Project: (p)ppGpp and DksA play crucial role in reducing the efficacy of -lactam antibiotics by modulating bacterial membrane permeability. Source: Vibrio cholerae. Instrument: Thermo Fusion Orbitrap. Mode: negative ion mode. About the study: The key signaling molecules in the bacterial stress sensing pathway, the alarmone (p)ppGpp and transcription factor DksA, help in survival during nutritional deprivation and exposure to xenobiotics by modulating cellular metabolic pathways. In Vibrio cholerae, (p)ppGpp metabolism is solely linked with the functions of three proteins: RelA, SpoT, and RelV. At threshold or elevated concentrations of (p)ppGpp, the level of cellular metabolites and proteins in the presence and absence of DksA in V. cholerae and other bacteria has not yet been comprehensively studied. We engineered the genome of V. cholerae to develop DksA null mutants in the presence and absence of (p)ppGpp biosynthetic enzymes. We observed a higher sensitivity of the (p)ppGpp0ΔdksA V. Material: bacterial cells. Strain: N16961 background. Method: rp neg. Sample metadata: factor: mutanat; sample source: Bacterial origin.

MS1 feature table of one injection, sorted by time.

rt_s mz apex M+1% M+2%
30 116.9284 6.3e5 - -
30 145.9307 1.4e5 - -
30 117.9285 6.7e4 - -
31 174.9560 1.2e6 - -
31 158.9785 1.2e6 12 14
31 130.9835 1.9e5 - -
31 146.9611 7.8e4 - -
31 275.9062 7.8e4 - -
31 225.8973 5.8e4 - -
31 304.9090 5.1e4 - -
31 365.8845 4.7e4 - -
31 215.8685 4.6e4 - -
33 226.9661 4.1e5 - -
33 242.9437 3.0e5 - -
35 112.9854 8.4e6 2 -
35 248.9606 4.3e6 - -
35 316.9480 3.3e6 - -
35 180.9730 1.4e6 - -
35 338.9889 5.9e5 - -
35 129.9756 2.1e5 - -
35 362.9411 1.4e5 - -
35 142.9960 4.8e4 - -
37 102.9566 2.6e6 - -
37 104.9537 8.5e5 - -
37 164.9569 4.3e5 - -
37 128.9594 2.5e5 - -
39 92.9279 5.6e6 - -
39 94.9249 3.7e6 - -
39 96.9219 6.0e5 - -
39 118.9306 1.4e5 - -
40 154.9281 1.1e6 - -
40 316.9811 6.4e5 5 31
40 108.9018 5.8e5 - -
40 212.8869 4.3e5 - -
40 110.8988 4.0e5 - -
40 156.9252 3.7e5 - -
40 214.8839 2.8e5 - -
40 286.9706 1.2e5 - -
40 170.9021 1.0e5 - -
40 226.9495 9.5e4 - -
40 228.9645 8.1e4 - -
40 136.9175 7.5e4 - -
40 332.9551 6.3e4 - -
42 259.0226 5.2e6 7 2
42 80.9747 2.8e6 - -
42 96.9694 2.2e6 - -
42 204.0045 1.8e6 - -
42 229.0120 1.6e6 6 -
42 315.0812 1.3e6 - -
42 82.9717 1.3e6 - -
42 266.0049 1.2e6 - -
42 214.0486 1.1e6 - -
42 171.0063 9.4e5 - -
42 168.9907 8.8e5 - -
42 206.0015 5.9e5 - -
42 132.9462 5.5e5 - -
42 356.9995 5.4e5 - -
42 289.0332 3.3e5 - -
42 160.8419 3.0e5 3 93
42 337.0631 2.7e5 - -
42 78.9589 2.3e5 - -
42 176.9359 2.2e5 - -
42 134.9432 2.0e5 - -
42 378.9814 1.7e5 - -
42 132.0301 1.5e5 - -
42 219.9785 1.5e5 - -
42 161.0091 1.5e5 - -
42 145.0618 1.2e5 - -
42 168.0278 1.2e5 - -
42 259.8083 1.0e5 - -
42 216.9285 9.7e4 - -
42 257.8113 9.6e4 - -
42 268.9835 7.4e4 - -
42 142.9750 6.4e4 - -
42 110.9851 5.8e4 - -
42 221.8345 4.2e4 - -
44 146.0458 3.9e7 5 1
44 197.8080 4.9e6 2 48
44 195.8111 3.8e6 - -
44 128.0352 2.8e6 5 -
44 245.0433 2.2e6 7 -
44 215.0328 1.8e6 6 34
44 244.0229 1.8e6 - -
44 102.0559 1.3e6 - -
44 300.0492 8.2e5 8 -
44 406.0757 5.2e5 - -
44 201.8020 5.1e5 2 8
44 194.9466 4.4e5 - -
44 237.0617 4.1e5 - -
44 193.8156 2.2e5 - -
44 147.0427 1.4e5 - -
44 270.9109 1.1e5 - -
44 326.9890 1.1e5 - -
44 266.9678 1.1e5 - -
44 203.0822 9.7e4 - -
44 196.8114 8.2e4 - -
44 184.9857 6.0e4 - -
44 211.0015 4.4e4 - -
46 204.0514 3.1e5 - -
46 213.0170 2.6e5 - -
